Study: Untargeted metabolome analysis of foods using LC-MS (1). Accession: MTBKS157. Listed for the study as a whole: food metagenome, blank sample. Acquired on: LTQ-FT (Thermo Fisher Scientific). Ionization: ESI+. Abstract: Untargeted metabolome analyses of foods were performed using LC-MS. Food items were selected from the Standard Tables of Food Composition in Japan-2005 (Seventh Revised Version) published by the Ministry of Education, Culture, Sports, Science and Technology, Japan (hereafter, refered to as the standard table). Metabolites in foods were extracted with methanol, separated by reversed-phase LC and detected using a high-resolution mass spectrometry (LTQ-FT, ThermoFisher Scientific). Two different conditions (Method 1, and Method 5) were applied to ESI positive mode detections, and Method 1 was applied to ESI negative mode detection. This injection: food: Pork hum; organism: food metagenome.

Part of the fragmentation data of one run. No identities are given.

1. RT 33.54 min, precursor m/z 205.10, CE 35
  188.00(100.00)

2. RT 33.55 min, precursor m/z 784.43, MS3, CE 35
  493.25(100.00)
  656.36(81.69)
  429.07(27.69)
  673.48(19.86)
  756.53(15.82)
  542.32(13.05)
  356.27(12.44)
  411.15(9.61)
  666.82(7.23)
  628.16(6.92)
  653.34(6.54)
  345.10(6.45)
  273.18(3.63)
  328.53(3.22)

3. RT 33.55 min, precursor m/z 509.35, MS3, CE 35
  422.29(100.00)
  491.33(95.90)
  363.29(40.87)
  495.07(31.98)
  492.33(30.57)
  284.23(26.68)
  266.07(20.73)
  473.27(19.38)
  394.87(17.70)
  345.53(11.65)
  413.18(9.35)
  474.40(5.64)
  221.19(4.43)

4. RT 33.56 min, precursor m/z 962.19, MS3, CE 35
  906.83(100.00)
  950.68(93.21)
  924.19(80.81)
  786.75(77.93)
  891.10(68.65)
  884.85(67.63)
  844.60(61.47)
  890.14(58.25)
  941.37(57.13)
  737.03(51.56)
  633.03(49.19)
  900.44(45.41)
  903.65(45.19)
  880.43(42.92)

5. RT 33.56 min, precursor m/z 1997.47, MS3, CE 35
  1966.29(100.00)
  1988.86(95.46)
  1995.51(63.67)
  1880.65(40.26)
  1917.78(24.77)
  1990.68(24.01)
  1987.89(19.98)
  1956.34(19.90)
  1955.36(16.28)
  1858.74(13.96)
  1817.64(13.51)
  1969.79(11.97)
  1901.83(10.95)
  1957.19(10.78)

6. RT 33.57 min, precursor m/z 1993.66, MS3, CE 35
  1977.75(100.00)
  1975.05(50.98)
  1901.53(32.32)
  1881.95(30.03)
  1986.44(29.64)
  1922.89(23.71)
  1942.95(20.45)
  1980.78(18.84)
  1911.04(17.15)
  1988.53(13.06)
  1944.52(12.05)
  1972.64(11.43)
  1737.67(10.73)
  1956.30(9.99)

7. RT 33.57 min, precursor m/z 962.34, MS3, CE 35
  950.64(100.00)
  944.94(43.24)
  843.83(42.94)
  947.21(33.06)
  917.30(32.28)
  921.93(31.64)
  656.74(25.78)
  884.36(25.78)
  852.75(25.76)
  844.70(23.22)
  831.38(22.61)
  835.60(19.85)
  924.58(18.52)
  787.15(18.37)

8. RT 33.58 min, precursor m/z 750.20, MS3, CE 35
  720.99(100.00)
  700.27(75.15)
  710.50(75.10)
  695.68(65.38)
  734.43(64.89)
  737.10(63.43)
  716.61(51.66)
  739.08(49.98)
  658.35(41.82)
  718.32(31.81)
  646.59(31.37)
  656.60(30.91)
  741.25(30.03)
  647.59(27.59)

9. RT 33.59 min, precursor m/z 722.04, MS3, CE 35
  708.48(100.00)
  688.15(74.76)
  664.20(70.80)
  678.87(63.57)
  706.13(49.66)
  643.18(36.18)
  688.82(33.03)
  665.02(26.37)
  692.86(24.34)
  681.36(22.20)
  599.45(20.90)
  671.28(18.41)
  668.94(16.35)
  702.01(16.30)

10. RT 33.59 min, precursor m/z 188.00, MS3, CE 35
  145.96(100.00)
  144.04(11.63)
  170.02(2.44)
  160.11(1.07)

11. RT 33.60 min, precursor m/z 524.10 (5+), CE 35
  582.98(100.00)
  549.91(45.31)
  437.43(24.87)
  620.62(24.04)
  465.73(19.98)
  1920.60(14.98)
  758.46(12.12)
  436.62(10.22)
  576.95(9.45)
  412.73(8.95)
  614.69(8.22)
  498.65(8.20)
  1991.49(7.61)
  433.03(7.59)

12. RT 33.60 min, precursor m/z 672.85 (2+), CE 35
  501.47(100.00)
  1001.55(95.02)
  664.05(37.45)
  1002.62(35.28)
  654.95(28.15)
  492.46(21.29)
  613.36(18.48)
  1088.51(12.24)
  326.10(10.69)
  983.49(9.82)
  745.63(8.18)
  784.55(8.03)
  660.58(7.40)
  344.04(7.28)
